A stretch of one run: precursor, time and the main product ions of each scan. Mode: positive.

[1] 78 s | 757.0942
  136.073=180
  644.010=999
  645.014=160

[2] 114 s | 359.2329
  209.165=44
  211.108=56
  237.145=247
  239.143=33
  246.148=999
  247.152=37
  249.158=83
  265.123=207
  266.128=42
  283.131=144
  284.135=43
  301.097=32
  301.144=185
  311.129=72
  319.108=35

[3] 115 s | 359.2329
  100.112=70
  139.085=53
  202.104=92
  209.166=93
  237.144=160
  246.149=999
  247.151=53
  248.143=32
  249.157=126
  255.158=36
  265.125=270
  269.113=30
  283.134=209
  284.135=66
  301.143=248
  311.126=141
  329.137=35

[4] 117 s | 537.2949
  249.160=87
  250.160=37
  265.121=139
  266.127=33
  283.133=166
  284.134=38
  301.144=200
  311.128=999
  312.134=134
  313.134=31
  329.139=614
  330.144=82
  491.293=143
  492.293=51

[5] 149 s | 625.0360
  477.989=45
  540.006=114
  558.016=37
  622.029=999
  623.032=176

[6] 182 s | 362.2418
  197.050=24
  362.242=999

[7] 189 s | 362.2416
  362.241=999

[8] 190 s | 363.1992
  362.242=615
  363.199=999
  363.243=134

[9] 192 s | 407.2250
  405.210=999
  407.224=630

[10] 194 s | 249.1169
  100.990=550
  115.005=50
  119.001=190
  124.991=65
  126.043=165
  139.051=247
  143.000=75
  145.016=955
  148.055=99
  152.059=79
  161.064=715
  163.027=743
  164.031=51
  177.044=63
  181.037=141
  183.076=346
  187.026=80
  189.043=999
  190.046=54
  196.084=101
  205.089=380
  207.053=708
  215.057=53
  225.063=98
  227.103=478
  233.069=914
  234.069=59
  249.117=537

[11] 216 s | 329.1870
  73.028=116
  87.046=197
  89.058=999
  133.086=561
  175.094=154
  177.111=198

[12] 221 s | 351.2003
  89.058=807
  133.084=999
  177.112=407
  189.092=164
  293.135=236

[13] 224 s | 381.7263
  89.059=999
  133.084=718
  145.020=491
  177.111=842
  189.042=511
  207.051=441
  218.098=408
  233.071=535
  234.072=374
  240.113=287
  277.097=986
  359.180=548
  359.687=384

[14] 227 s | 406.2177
  89.059=68
  131.072=7
  133.085=40
  144.077=7
  145.016=9
  163.027=11
  166.091=6
  177.113=29
  189.043=20
  207.052=26
  218.099=12
  221.134=9
  233.071=42
  249.117=6
  251.078=13
  277.096=29
  303.113=6
  305.154=6
  321.117=9
  347.164=8
  359.177=6
  375.201=6
  381.195=12
  381.699=18
  403.210=45
  403.709=67
  404.213=16
  406.217=999

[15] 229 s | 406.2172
  133.086=61
  166.087=63
  177.116=84
  189.046=70
  403.705=54
  406.216=999

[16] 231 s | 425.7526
  89.058=999
  133.085=891
  135.103=143
  144.076=417
  177.109=285
  178.116=145
  196.086=219
  201.114=215
  207.051=220
  221.136=115
  233.070=483
  240.113=225
  243.125=123
  251.083=123
  262.124=155
  277.097=135
  281.071=132
  303.111=125
  321.121=211
  365.143=296
  403.208=272

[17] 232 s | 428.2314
  133.087=72
  227.061=51
  233.075=61
  425.220=102
  428.230=999

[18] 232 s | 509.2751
  133.084=35
  188.111=10
  287.063=15
  300.064=10
  305.158=11
  349.188=13
  393.210=26
  437.233=28
  449.231=17
  481.256=20
  484.251=14
  493.263=18
  506.274=50
  506.772=62
  507.272=42
  509.275=999

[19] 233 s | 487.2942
  89.060=238
  133.084=124
  265.080=119
  450.242=999
  450.745=645
  451.248=253
  451.749=53

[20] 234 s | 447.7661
  89.061=710
  133.085=999
  144.075=292
  174.072=350
  177.110=603
  189.044=269
  196.086=321
  233.075=269
  277.094=551
  321.123=253
  419.225=253
  425.217=314

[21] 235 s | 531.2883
  89.058=22
  133.085=27
  144.076=7
  177.113=10
  187.094=7
  211.093=6
  261.127=7
  277.093=8
  349.184=13
  393.216=9
  405.206=14
  437.233=14
  438.242=10
  449.240=10
  481.258=14
  493.256=15
  494.266=7
  495.274=6
  525.289=11
  528.280=91
  528.783=38
  529.282=33
  529.788=11
  531.288=999

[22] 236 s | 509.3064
  89.060=303
  101.059=59
  133.087=113
  140.066=57
  287.058=72
  472.257=999
  472.758=570
  473.259=280
  488.233=53

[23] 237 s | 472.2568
  89.059=51
  133.085=46
  144.078=13
  166.090=13
  177.112=33
  196.087=13
  218.097=7
  221.142=8
  233.069=13
  240.112=10
  251.081=9
  284.132=7
  393.212=5
  394.203=5
  447.228=10
  469.247=60
  469.748=52
  470.250=13
  472.257=999

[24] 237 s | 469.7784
  87.044=279
  89.061=999
  133.086=668
  144.078=658
  177.109=696
  240.115=417
  409.176=310
  453.197=276

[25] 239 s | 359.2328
  163.030=57
  187.111=62
  228.141=105
  237.144=193
  246.149=74
  277.092=53
  314.201=57
  323.214=100
  323.716=84
  324.213=59
  332.222=158
  341.220=263
  341.721=171
  342.722=56
  350.227=347
  350.728=171
  351.232=80
  359.233=999

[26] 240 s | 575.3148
  89.060=19
  133.085=16
  305.159=5
  349.182=10
  393.210=13
  437.235=15
  481.261=21
  493.266=7
  525.288=16
  526.288=6
  537.281=7
  569.315=11
  572.305=72
  572.809=33
  573.306=27
  575.314=999

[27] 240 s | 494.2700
  89.058=28
  133.085=26
  144.075=11
  177.113=18
  491.263=44
  491.756=18
  494.270=999

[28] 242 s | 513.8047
  89.059=800
  133.085=999
  144.077=377
  177.114=667
  221.137=423
  511.249=231

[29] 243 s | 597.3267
  87.045=7
  89.059=24
  133.085=23
  134.095=6
  166.088=5
  177.113=10
  261.131=13
  305.156=7
  349.187=6
  393.209=13
  437.231=11
  438.234=10
  481.268=12
  494.269=6
  525.295=15
  526.295=7
  537.288=12
  569.308=9
  594.323=56
  594.822=42
  595.317=18
  597.327=999

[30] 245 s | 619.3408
  89.059=23
  125.991=17
  133.086=19
  269.936=21
  274.934=21
  289.943=39
  290.927=24
  292.925=18
  329.960=20
  331.953=48
  351.957=40
  353.956=23
  373.965=25
  393.971=103
  395.966=21
  413.978=66
  415.974=69
  455.986=100
  457.984=31
  475.995=130
  477.989=193
  525.291=19
  540.006=544
  541.011=36
  558.015=150
  616.334=57
  616.833=35
  619.341=999

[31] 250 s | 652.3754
  89.060=745
  131.068=190
  133.084=999
  144.078=327
  145.080=165
  166.091=153
  177.112=232
  221.136=214
  305.159=228
  349.185=583
  393.211=254
  437.234=289
  449.232=161
  481.265=458
  482.268=218
  525.285=680
  569.315=650
  582.325=420
  611.344=161
  613.339=729
  614.354=196
  625.340=436

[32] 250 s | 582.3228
  133.085=45
  582.324=999

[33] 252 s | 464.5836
  89.060=999
  133.083=514
  144.075=258
  145.084=243
  145.121=286
  177.111=383
  277.098=320
  349.185=280
  393.215=355
  405.209=237
  437.229=330
  438.234=255
  449.236=361
  462.911=598

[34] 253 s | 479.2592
  87.042=43
  89.061=92
  133.085=55
  177.112=51
  207.054=54
  233.072=80
  251.081=63
  263.078=40
  277.089=45
  321.120=41
  391.196=45
  393.206=41
  405.210=47
  406.210=41
  437.235=59
  449.240=48
  463.242=59
  476.315=71
  477.258=190
  479.257=999

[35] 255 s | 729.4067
  89.059=19
  133.085=19
  166.091=10
  175.097=13
  177.107=13
  393.201=11
  525.292=10
  569.316=17
  613.346=17
  625.340=10
  713.400=9
  726.399=37
  726.903=18
  727.404=16
  729.406=999

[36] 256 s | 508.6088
  89.060=56
  133.085=45
  177.109=30
  189.038=27
  199.093=26
  207.051=25
  233.070=47
  255.118=24
  277.096=38
  287.065=38
  384.206=22
  393.207=32
  405.209=25
  437.238=35
  449.229=38
  481.267=50
  493.269=33
  506.605=157
  506.939=131
  508.609=999

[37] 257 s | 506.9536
  73.027=198
  89.059=536
  133.085=999
  177.112=416
  189.044=185
  233.071=207
  240.107=178
  249.113=180
  281.045=765
  299.053=267
  321.122=245
  331.167=271
  381.132=198
  437.238=338
  449.239=185
  481.258=340
  482.265=249
  493.263=305

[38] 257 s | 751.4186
  89.061=96
  90.065=28
  102.064=23
  133.085=283
  144.075=43
  145.084=39
  177.111=69
  613.337=25
  657.365=24
  742.059=23
  748.422=29
  748.914=59
  751.418=999

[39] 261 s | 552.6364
  89.059=47
  125.001=25
  133.084=66
  196.085=22
  251.084=25
  277.095=22
  437.238=32
  449.239=23
  481.264=27
  525.287=38
  535.951=26
  537.293=39
  550.628=132
  550.805=29
  550.964=147
  552.636=999

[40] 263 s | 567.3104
  89.061=26
  133.087=60
  182.152=70
  209.168=38
  210.150=135
  276.730=34
  285.241=29
  343.307=26
  437.235=55
  481.262=56
  503.398=26
  557.921=27
  565.307=186
  565.642=104
  567.310=999

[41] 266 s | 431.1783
  124.937=128
  185.114=42
  287.063=116
  288.066=13
  425.161=8
  431.178=999

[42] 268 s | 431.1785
  124.937=148
  185.114=45
  287.063=141
  288.065=11
  431.178=999

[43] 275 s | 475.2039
  249.158=129
  459.269=139
  475.207=999

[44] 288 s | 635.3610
  168.175=42
  199.136=71
  633.406=97
  635.367=999

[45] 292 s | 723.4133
  199.133=97
  723.414=999

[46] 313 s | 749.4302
  225.153=42
  749.432=999

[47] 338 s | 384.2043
  81.069=93
  95.084=97
  105.033=78
  121.028=65
  133.027=140
  137.131=230
  138.134=51
  148.039=222
  149.023=999
  150.027=183
  154.160=63
  165.064=77
  166.049=375
  178.054=55
  284.165=255
  301.188=71
  314.062=49

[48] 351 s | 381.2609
  149.021=10
  171.062=330
  172.066=32
  173.078=82
  381.261=999

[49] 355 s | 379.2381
  105.033=999
  106.036=135
  122.058=393
  127.037=183
  137.133=151
  138.135=140
  258.186=261
  319.222=120
  321.236=90
  379.238=124

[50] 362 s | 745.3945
  158.963=18
  745.394=999

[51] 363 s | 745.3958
  200.958=32
  745.393=999

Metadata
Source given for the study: Marine Sediment
Mass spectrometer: impact
Extract: 50% methanol
Material: marine reef sediment
Method: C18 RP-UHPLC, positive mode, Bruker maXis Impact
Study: SEED Sediment Samples Dec 2018
